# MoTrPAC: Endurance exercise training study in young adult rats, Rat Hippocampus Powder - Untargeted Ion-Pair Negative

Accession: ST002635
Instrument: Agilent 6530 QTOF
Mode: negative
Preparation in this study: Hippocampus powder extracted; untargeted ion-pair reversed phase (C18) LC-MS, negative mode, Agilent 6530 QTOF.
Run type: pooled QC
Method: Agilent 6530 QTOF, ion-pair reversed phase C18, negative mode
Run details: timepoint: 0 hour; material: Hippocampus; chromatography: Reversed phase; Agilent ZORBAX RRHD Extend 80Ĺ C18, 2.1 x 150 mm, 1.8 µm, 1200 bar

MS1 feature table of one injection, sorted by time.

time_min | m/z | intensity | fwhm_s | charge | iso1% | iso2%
0.16 | 634.935 | 1.1e3 | 7 | - | - | -
0.21 | 676.943 | 1.1e3 | 9 | - | - | -
0.23 | 574.956 | 1.6e3 | 14 | - | - | -
0.26 | 545.010 | 1.1e3 | 15 | - | - | -
0.28 | 698.951 | 1.0e3 | 16 | - | - | -
0.30 | 694.913 | 1.1e3 | 9 | - | - | -
0.31 | 594.923 | 1.2e3 | 10 | - | - | -
0.33 | 578.929 | 1.1e3 | 10 | - | - | -
0.34 | 558.964 | 1.4e3 | 16 | - | - | -
0.39 | 628.869 | 1.1e3 | 19 | - | - | -
0.41 | 614.926 | 1.0e3 | 8 | - | - | -
0.43 | 576.938 | 1.4e3 | 27 | - | - | -
0.43 | 552.885 | 1.1e3 | 36 | - | - | -
0.48 | 558.955 | 1.3e3 | 5 | - | - | -
0.49 | 616.920 | 1.6e3 | 20 | - | - | -
0.49 | 612.906 | 1.3e3 | 24 | - | - | -
0.49 | 610.900 | 1.2e3 | 15 | - | - | -
0.51 | 618.920 | 1.1e3 | 34 | - | - | -
0.53 | 620.918 | 1.1e3 | 16 | - | - | -
0.53 | 450.912 | 1.1e3 | 15 | - | - | -
0.56 | 692.921 | 1.1e3 | 11 | - | - | -
0.63 | 610.907 | 1.5e3 | 32 | - | - | -
0.64 | 119.037 | 1.2e3 | 3 | - | - | -
0.68 | 600.954 | 1.3e3 | 19 | - | - | -
0.68 | 434.953 | 1.2e3 | 23 | - | - | -
0.76 | 616.931 | 1.4e3 | 16 | - | - | -
0.81 | 616.921 | 1.9e3 | 8 | - | - | -
0.81 | 476.963 | 1.1e3 | 14 | - | - | -
0.83 | 558.964 | 1.2e3 | 25 | - | - | -
0.84 | 534.918 | 1.4e3 | 14 | - | - | -
0.86 | 550.890 | 1.1e3 | 24 | - | - | -
0.89 | 374.992 | 1.4e3 | 20 | - | - | -
0.89 | 482.979 | 1.1e3 | 8 | - | - | -
0.91 | 698.940 | 1.2e3 | 9 | - | - | -
0.91 | 628.868 | 1.0e3 | 10 | - | - | -
0.93 | 440.969 | 1.3e3 | 4 | - | - | -
0.93 | 552.888 | 1.2e3 | 5 | - | - | -
0.98 | 116.929 | 4.1e3 | 14 | - | - | -
0.98 | 119.036 | 2.1e3 | 3 | - | - | -
0.99 | 662.985 | 4.0e3 | 7 | - | - | -
0.99 | 738.954 | 2.5e3 | 5 | - | - | -
1.01 | 929.001 | 4.2e3 | 6 | - | - | -
1.01 | 946.988 | 4.1e3 | 4 | - | - | -
1.01 | 1166.992 | 3.8e3 | 7 | - | - | -
1.01 | 1183.969 | 3.8e3 | 5 | - | - | -
1.01 | 864.976 | 3.5e3 | 7 | - | - | -
1.01 | 996.956 | 3.2e3 | 6 | - | - | -
1.01 | 1011.006 | 2.5e3 | 6 | - | - | -
1.01 | 754.925 | 2.0e3 | 7 | - | - | -
1.03 | 1098.934 | 3.9e3 | 5 | - | - | -
1.03 | 1019.964 | 3.8e3 | 7 | - | - | -
1.03 | 928.004 | 3.5e3 | 7 | - | - | -
1.03 | 1101.969 | 3.1e3 | 5 | - | - | -
1.03 | 945.979 | 2.3e3 | 5 | - | - | -
1.03 | 923.981 | 2.1e3 | 5 | - | - | -
1.03 | 678.969 | 1.8e3 | 6 | - | - | -
1.03 | 586.004 | 1.8e3 | 6 | - | - | -
1.04 | 592.958 | 3.3e3 | 5 | - | - | -
1.04 | 968.911 | 3.2e3 | 4 | - | - | -
1.04 | 1035.939 | 3.1e3 | 7 | - | - | -
1.04 | 487.022 | 2.6e3 | 4 | - | - | -
1.04 | 1022.960 | 2.4e3 | 6 | - | - | -
1.04 | 759.971 | 2.4e3 | 5 | - | - | -
1.04 | 1068.889 | 2.1e3 | 4 | - | - | -
1.06 | 1134.918 | 3.9e3 | 5 | - | - | -
1.06 | 690.938 | 3.5e3 | 5 | - | - | -
1.06 | 602.979 | 2.5e3 | 8 | - | - | -
1.06 | 692.938 | 1.9e3 | 5 | - | - | -
1.08 | 1158.918 | 4.5e3 | 4 | - | - | -
1.08 | 496.975 | 4.3e3 | 5 | - | - | -
1.08 | 962.953 | 3.9e3 | 7 | - | - | -
1.08 | 299.016 | 3.7e3 | 7 | - | - | -
1.08 | 495.980 | 3.0e3 | 4 | - | - | -
1.08 | 1150.893 | 3.0e3 | 5 | - | - | -
1.08 | 1133.921 | 2.7e3 | 5 | - | - | -
1.08 | 788.920 | 2.6e3 | 4 | - | - | -
1.08 | 1120.942 | 2.4e3 | 6 | - | - | -
1.08 | 979.929 | 1.8e3 | 4 | - | - | -
1.08 | 918.942 | 1.6e3 | 4 | - | - | -
1.09 | 337.988 | 3.4e3 | 6 | - | - | -
1.09 | 202.036 | 2.3e3 | 8 | - | - | -
1.09 | 1027.981 | 1.9e3 | 5 | - | - | -
1.13 | 1178.902 | 4.6e3 | 5 | - | - | -
1.13 | 1107.915 | 4.5e3 | 9 | - | - | -
1.13 | 1082.918 | 3.7e3 | 6 | - | - | -
1.13 | 1180.398 | 3.7e3 | 6 | - | - | -
1.13 | 306.038 | 2.8e3 | 9 | - | - | -
1.13 | 1165.934 | 2.6e3 | 6 | - | - | -
1.23 | 127.052 | 2.9e3 | 3 | - | - | -
1.23 | 316.117 | 2.8e3 | 6 | - | - | -
1.23 | 573.218 | 2.1e3 | 4 | - | - | -
1.24 | 278.982 | 3.9e3 | 4 | - | - | -
1.24 | 794.111 | 3.0e3 | 5 | - | - | -
1.24 | 528.107 | 2.8e3 | 3 | - | - | -
1.24 | 271.005 | 2.8e3 | 3 | - | - | -
1.24 | 361.138 | 2.6e3 | 5 | - | - | -
1.24 | 653.121 | 2.6e3 | 3 | - | - | -
1.24 | 778.137 | 2.5e3 | 4 | - | - | -
1.24 | 936.232 | 1.5e3 | 4 | - | - | -
1.24 | 723.183 | 1.4e3 | 4 | - | - | -
1.26 | 1015.254 | 4.1e3 | 4 | - | - | -
1.26 | 459.142 | 3.8e3 | 5 | - | - | -
1.29 | 1156.403 | 3.9e3 | 3 | - | - | -
1.29 | 601.202 | 3.8e3 | 5 | 1 | 31 | -
1.29 | 507.142 | 3.7e3 | 5 | - | - | -
1.29 | 726.216 | 3.5e3 | 3 | - | - | -
1.29 | 364.092 | 2.7e3 | 6 | - | - | -
1.29 | 438.149 | 2.4e3 | 7 | - | - | -
1.29 | 982.302 | 2.2e3 | 3 | - | - | -
1.29 | 466.125 | 1.5e3 | 11 | - | - | -
1.31 | 292.080 | 4.2e3 | 5 | - | - | -
1.31 | 432.129 | 3.0e3 | 6 | - | - | -
1.33 | 1073.395 | 3.9e3 | 5 | 1 | 35 | 24
1.33 | 388.161 | 2.8e3 | 4 | - | - | -
1.33 | 256.050 | 2.7e3 | 5 | - | - | -
1.33 | 670.266 | 1.6e3 | 4 | - | - | -
1.33 | 669.201 | 1.2e3 | 5 | - | - | -
1.33 | 1057.421 | 1.1e3 | 4 | - | - | -
1.34 | 1079.450 | 3.5e3 | 4 | 1 | 33 | -
1.34 | 407.201 | 3.0e3 | 4 | - | - | -
1.34 | 276.132 | 2.6e3 | 5 | - | - | -
1.34 | 669.340 | 2.5e3 | 5 | - | - | -
1.34 | 1193.617 | 1.9e3 | 4 | - | - | -
1.34 | 538.269 | 1.8e3 | 4 | - | - | -
1.34 | 226.040 | 1.6e3 | 10 | - | - | -
1.36 | 139.985 | 2.4e3 | 6 | - | - | -
1.36 | 796.286 | 1.3e3 | 4 | - | - | -
1.36 | 539.195 | 1.1e3 | 5 | - | - | -
1.38 | 1188.575 | 1.6e3 | 6 | - | - | -
1.39 | 271.081 | 3.2e3 | 3 | - | - | -
1.39 | 307.074 | 2.7e3 | 4 | - | - | -
1.39 | 265.027 | 2.7e3 | 4 | - | - | -
1.41 | 909.301 | 3.5e3 | 3 | - | - | -
1.41 | 867.256 | 3.5e3 | 3 | - | - | -
1.41 | 1050.319 | 3.2e3 | 3 | - | - | -
1.41 | 242.080 | 2.9e3 | 13 | - | - | -
1.41 | 454.147 | 2.8e3 | 4 | - | - | -
1.41 | 774.137 | 1.6e3 | 7 | - | - | -
1.43 | 1018.224 | 3.7e3 | 5 | 1 | 30 | -
1.43 | 422.050 | 3.6e3 | 16 | - | - | -
1.43 | 1060.270 | 3.6e3 | 5 | 1 | 25 | -
1.43 | 835.158 | 3.3e3 | 4 | - | - | -
1.43 | 506.145 | 3.0e3 | 6 | - | - | -
1.43 | 694.138 | 2.8e3 | 5 | - | - | -
1.43 | 553.121 | 2.5e3 | 4 | - | - | -
1.43 | 758.167 | 2.3e3 | 6 | - | - | -
1.43 | 1102.316 | 1.7e3 | 5 | - | - | -
1.43 | 889.236 | 1.7e3 | 4 | 1 | 56 | -
1.43 | 1030.254 | 1.5e3 | 4 | - | - | -
1.43 | 961.298 | 1.3e3 | 4 | - | - | -
1.43 | 748.218 | 1.2e3 | 5 | - | - | -
1.43 | 873.111 | 1.1e3 | 5 | - | - | -
1.44 | 899.186 | 2.8e3 | 5 | - | - | -
1.44 | 971.249 | 2.3e3 | 11 | - | - | -
1.44 | 915.159 | 2.2e3 | 4 | - | - | -
1.44 | 1040.203 | 2.1e3 | 6 | - | - | -
1.44 | 1159.243 | 2.0e3 | 4 | - | - | -
1.44 | 976.177 | 1.5e3 | 5 | - | - | -
1.44 | 1056.176 | 1.5e3 | 5 | - | - | -
1.44 | 1082.252 | 1.4e3 | 5 | - | - | -
1.44 | 689.209 | 1.4e3 | 7 | - | - | -
1.44 | 1117.193 | 1.3e3 | 6 | - | - | -
1.44 | 1078.156 | 1.3e3 | 9 | - | - | -
1.44 | 566.162 | 1.2e3 | 5 | - | - | -
1.44 | 937.135 | 1.2e3 | 6 | - | - | -
1.44 | 1036.109 | 1.2e3 | 5 | - | - | -
1.44 | 1014.129 | 1.1e3 | 4 | - | - | -
1.44 | 1098.219 | 1.0e3 | 6 | - | - | -
1.44 | 116.073 | 1.0e3 | 10 | - | - | -
1.46 | 627.098 | 4.3e3 | 16 | - | - | -
1.46 | 746.135 | 3.9e3 | 14 | 1 | 27 | -
1.46 | 78.960 | 3.8e3 | 17 | - | - | -
1.46 | 1181.219 | 2.1e3 | 7 | - | - | -
1.46 | 888.155 | 2.1e3 | 13 | 1 | 49 | -
1.46 | 1139.175 | 1.5e3 | 5 | - | - | -
1.46 | 998.158 | 1.2e3 | 7 | - | - | -
1.46 | 857.137 | 1.1e3 | 6 | - | - | -
1.48 | 784.091 | 3.3e3 | 15 | 1 | 32 | -
1.48 | 810.164 | 2.7e3 | 10 | - | - | -
1.48 | 790.098 | 2.4e3 | 17 | - | - | -
1.48 | 1112.265 | 2.2e3 | 10 | 1 | 39 | -
1.48 | 802.059 | 1.6e3 | 10 | - | - | -
1.48 | 830.229 | 1.6e3 | 9 | - | - | -
1.48 | 943.074 | 1.6e3 | 12 | - | - | -
1.48 | 669.145 | 1.5e3 | 11 | - | - | -
1.48 | 826.134 | 1.4e3 | 12 | - | - | -
1.48 | 769.119 | 1.4e3 | 14 | - | - | -
1.48 | 926.111 | 1.2e3 | 14 | - | - | -
1.48 | 1148.131 | 1.2e3 | 11 | - | - | -
1.48 | 1067.126 | 1.2e3 | 16 | - | - | -
1.48 | 562.073 | 1.1e3 | 9 | - | - | -
1.49 | 1092.202 | 3.4e3 | 10 | 1 | 30 | 22
1.49 | 486.078 | 2.1e3 | 13 | - | - | -
1.49 | 1134.247 | 1.7e3 | 7 | - | - | -
1.49 | 607.121 | 1.6e3 | 12 | - | - | -
1.49 | 989.134 | 1.4e3 | 13 | - | - | -
1.49 | 1128.137 | 1.1e3 | 13 | 1 | 52 | -
1.49 | 649.079 | 1.1e3 | 15 | - | - | -
1.51 | 643.070 | 2.8e3 | 14 | - | - | -
1.51 | 1088.108 | 2.5e3 | 14 | - | - | -
